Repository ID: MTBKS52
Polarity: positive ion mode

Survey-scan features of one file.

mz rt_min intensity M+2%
890.474 13.08 2.9e2 -
465.190 13.08 2.2e2 -
466.194 13.08 1.2e2 -
902.415 13.08 9.4e1 -
595.259 13.09 1.2e2 -
901.400 13.09 9.8e1 -
337.260 13.22 2.0e2 -
417.215 13.23 9.2e1 -
353.252 13.35 1.8e2 -
473.241 13.51 1.2e2 -
491.244 13.53 1.6e2 -
509.257 13.54 1.1e2 -
505.220 13.55 1.9e2 -
473.233 13.55 1.1e2 -
311.244 13.56 6.1e2 -
447.224 13.56 1.8e2 -
483.243 13.57 8.8e1 -
505.224 13.58 1.8e2 -
539.157 13.58 1.3e2 -
465.233 13.60 2.3e2 -
417.216 13.71 1.6e2 -
336.311 13.74 1.5e2 -
417.221 13.76 1.3e2 -
524.335 13.78 2.0e2 -
524.341 13.79 2.0e2 -
352.305 14.12 2.4e2 8
374.286 14.13 2.1e2 -
279.216 14.14 9.6e2 -
335.136 14.14 3.9e2 41
280.225 14.14 2.7e2 -
261.215 14.14 9.2e1 -
1045.526 14.18 1.3e2 82
733.395 14.21 3.9e3 -
739.871 14.21 4.5e2 20
742.447 14.21 4.4e2 19
497.278 14.21 4.3e2 -
335.243 14.21 4.0e2 -
713.418 14.21 2.4e2 -
741.364 14.21 2.0e2 -
271.077 14.21 1.7e2 -
1094.563 14.21 1.7e2 -
1096.063 14.21 1.6e2 -
667.333 14.21 1.3e2 -
738.364 14.21 1.2e2 -
811.465 14.21 9.7e1 -
627.291 14.21 9.6e1 -
806.323 14.21 9.5e1 -
707.342 14.22 1.4e2 -
1249.533 14.22 1.0e2 -
738.376 14.22 9.5e1 -
813.327 14.23 1.6e2 -
1096.569 14.23 9.6e1 -
749.367 14.23 8.9e1 -
739.369 14.24 5.7e2 -
756.467 14.24 4.9e2 -
1095.065 14.24 2.1e2 -
385.673 14.24 9.1e1 -
531.363 14.25 2.7e3 10
711.412 14.25 1.8e3 -
549.376 14.25 1.5e3 9
728.437 14.25 8.1e2 -
735.396 14.25 4.9e2 -
693.407 14.25 2.9e2 14
627.297 14.25 1.1e2 -
730.441 14.25 1.1e2 -
384.173 14.26 3.7e2 -
1443.780 14.26 3.0e2 41
271.182 14.26 2.4e2 -
1194.629 14.26 1.2e2 -
385.171 14.27 2.1e2 -
625.282 14.27 1.9e2 -
337.261 14.27 1.7e2 -
1249.545 14.27 1.3e2 72
767.325 14.27 1.2e2 51
263.228 14.28 2.0e2 -
615.360 14.28 1.8e2 -
1193.623 14.28 1.7e2 -
433.219 14.28 1.3e2 -
353.252 14.28 1.1e2 -
600.373 14.29 1.3e3 17
633.370 14.29 3.4e2 12
616.368 14.29 2.1e2 -
583.371 14.29 1.8e2 -
355.266 14.29 1.4e2 -
672.375 14.29 1.2e2 -
581.357 14.29 1.1e2 -
599.366 14.30 3.9e2 -
617.373 14.30 3.2e2 -
467.237 14.40 9.7e1 -
502.192 14.41 1.0e2 -
312.249 14.42 1.1e2 -
539.155 14.43 3.4e2 -
270.085 14.43 2.2e2 -
465.229 14.44 1.5e3 -
1021.373 14.44 1.6e2 63
965.455 14.44 4.1e2 20
483.241 14.44 1.6e2 -
505.220 14.45 6.5e2 -
987.436 14.46 2.0e2 31
511.194 14.46 1.1e2 -
